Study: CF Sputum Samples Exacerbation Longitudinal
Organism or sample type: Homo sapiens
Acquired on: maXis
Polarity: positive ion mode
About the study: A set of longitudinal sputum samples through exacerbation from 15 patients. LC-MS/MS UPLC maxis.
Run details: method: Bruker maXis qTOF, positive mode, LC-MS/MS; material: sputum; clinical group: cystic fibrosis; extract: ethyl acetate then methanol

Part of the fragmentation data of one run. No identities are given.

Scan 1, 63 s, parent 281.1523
mz,Relative intensity
100.068,251
119.050,485
136.078,1000
194.951,241
215.928,251
232.968,355
249.075,231
251.907,244
263.904,362
269.920,254

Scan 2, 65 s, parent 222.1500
mz,Relative intensity
116.931,462
121.066,618
130.068,419
148.077,720
152.951,1000
158.973,521
161.958,387
162.939,365
163.965,387
202.963,398

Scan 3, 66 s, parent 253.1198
mz,Relative intensity
120.079,408
158.929,716
165.907,519
178.914,564
194.907,486
198.920,1000
201.928,495
204.938,408
234.944,693
236.946,633

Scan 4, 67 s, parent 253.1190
mz,Relative intensity
120.080,1000
168.923,463
178.933,385
198.927,827
199.929,459
200.930,866
216.931,792
218.939,398
234.946,472
236.949,606

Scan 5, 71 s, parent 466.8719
mz,Relative intensity
274.897,521
308.362,561
316.854,824
327.883,493
347.859,541
350.884,784
352.878,838
357.915,480
368.889,757
370.887,1000

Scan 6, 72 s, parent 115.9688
mz,Relative intensity
97.990,1000
110.975,925

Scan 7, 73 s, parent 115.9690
mz,Relative intensity
88.953,1000
97.990,639
104.942,902
112.315,229

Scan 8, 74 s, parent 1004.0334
mz,Relative intensity
453.813,175
657.215,162
781.581,242
789.932,175
795.782,168
831.126,202
845.653,202
857.081,252
944.003,1000
945.012,215

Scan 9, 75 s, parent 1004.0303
mz,Relative intensity
176.045,292
663.752,276
765.705,241
772.637,226
894.752,236
944.001,1000
945.006,633
950.801,256
950.844,256
991.077,256

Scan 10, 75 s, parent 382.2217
mz,Relative intensity
254.879,847
279.891,859
292.915,977
297.239,871
325.926,894
327.372,859
329.890,917
330.927,917
331.212,1000
349.010,929

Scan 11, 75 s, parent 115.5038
mz,Relative intensity
115.803,1000

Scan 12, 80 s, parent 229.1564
mz,Relative intensity
116.070,591
116.094,500
134.944,578
162.941,831
178.912,542
182.938,958
186.975,958
192.943,542
200.952,1000
209.951,514

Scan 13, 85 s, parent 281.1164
mz,Relative intensity
120.083,1000
137.082,261
144.087,340
152.951,285
163.077,281
183.115,466
185.913,273
260.891,292
260.919,478
269.922,261

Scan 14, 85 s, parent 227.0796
mz,Relative intensity
114.960,563
116.932,1000
121.982,655
169.949,573
170.970,582
173.934,655
180.927,555
181.919,591
186.968,591
200.953,691

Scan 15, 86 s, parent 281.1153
mz,Relative intensity
91.054,223
97.996,192
101.950,267
120.080,1000
120.100,195
166.087,297
185.922,203
212.914,192
234.934,289
251.904,192

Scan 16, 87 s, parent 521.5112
mz,Relative intensity
246.094,321
338.875,333
357.863,333
395.487,355
399.372,342
424.485,338
437.858,346
442.484,1000
465.985,350
498.498,346

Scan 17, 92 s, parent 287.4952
mz,Relative intensity
129.104,713
167.076,676
204.907,657
214.046,611
216.925,657
224.928,713
237.921,629
240.031,648
244.939,685
280.940,1000

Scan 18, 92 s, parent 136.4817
mz,Relative intensity
103.927,299
104.950,474
111.961,460
115.969,1000
116.935,547
118.929,270
120.943,401
122.937,350
133.978,467
134.942,693

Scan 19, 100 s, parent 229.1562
mz,Relative intensity
105.956,428
111.969,383
133.959,367
134.946,1000
140.960,361
156.949,383
160.937,350
182.932,400
200.944,633
212.922,456

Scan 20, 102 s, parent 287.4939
mz,Relative intensity
156.091,622
162.006,712
188.121,703
203.908,667
204.889,721
207.117,622
226.919,775
262.933,658
264.939,802
268.900,1000

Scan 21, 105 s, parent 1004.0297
mz,Relative intensity
704.728,175
741.026,198
814.962,222
854.206,198
867.161,198
909.685,183
944.000,1000
944.380,167
945.014,237
946.981,144

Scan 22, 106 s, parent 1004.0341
mz,Relative intensity
107.966,123
135.011,125
789.714,118
797.709,91
858.725,127
943.999,1000
945.005,134
945.139,94
946.026,109
947.465,105

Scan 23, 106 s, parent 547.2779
mz,Relative intensity
173.130,1000
219.095,521
258.114,556
276.026,564
287.122,504
327.887,564
329.194,521
344.781,530
359.004,598
417.840,521

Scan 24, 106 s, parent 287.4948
mz,Relative intensity
220.907,541
234.928,532
238.031,645
244.923,1000
245.171,541
252.897,557
263.904,726
264.912,581
268.907,548
280.939,798

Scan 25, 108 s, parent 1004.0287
mz,Relative intensity
761.761,187
797.164,199
852.700,124
874.397,130
911.186,141
936.568,121
944.000,1000
944.981,297
946.022,153
949.371,107

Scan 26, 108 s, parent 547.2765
mz,Relative intensity
107.964,568
173.133,1000
174.132,559
271.006,568
329.184,720
330.176,627
378.850,636
424.182,551
430.851,602
464.307,551

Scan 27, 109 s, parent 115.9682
mz,Relative intensity
106.974,1000
110.977,342

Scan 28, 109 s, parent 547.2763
mz,Relative intensity
101.072,1000
173.130,622
201.087,359
235.108,315
329.143,354
415.448,384
435.845,384
442.133,325
450.825,320
469.812,359

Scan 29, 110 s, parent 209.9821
mz,Relative intensity
106.965,358
115.969,706
116.931,329
122.949,464
124.974,450
133.979,1000
134.943,364
140.961,442
142.984,509
158.970,358

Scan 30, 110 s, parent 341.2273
mz,Relative intensity
110.072,1000
230.929,596
282.009,405
288.919,438
290.898,657
292.907,725
294.925,466
304.898,534
308.916,455
321.886,405
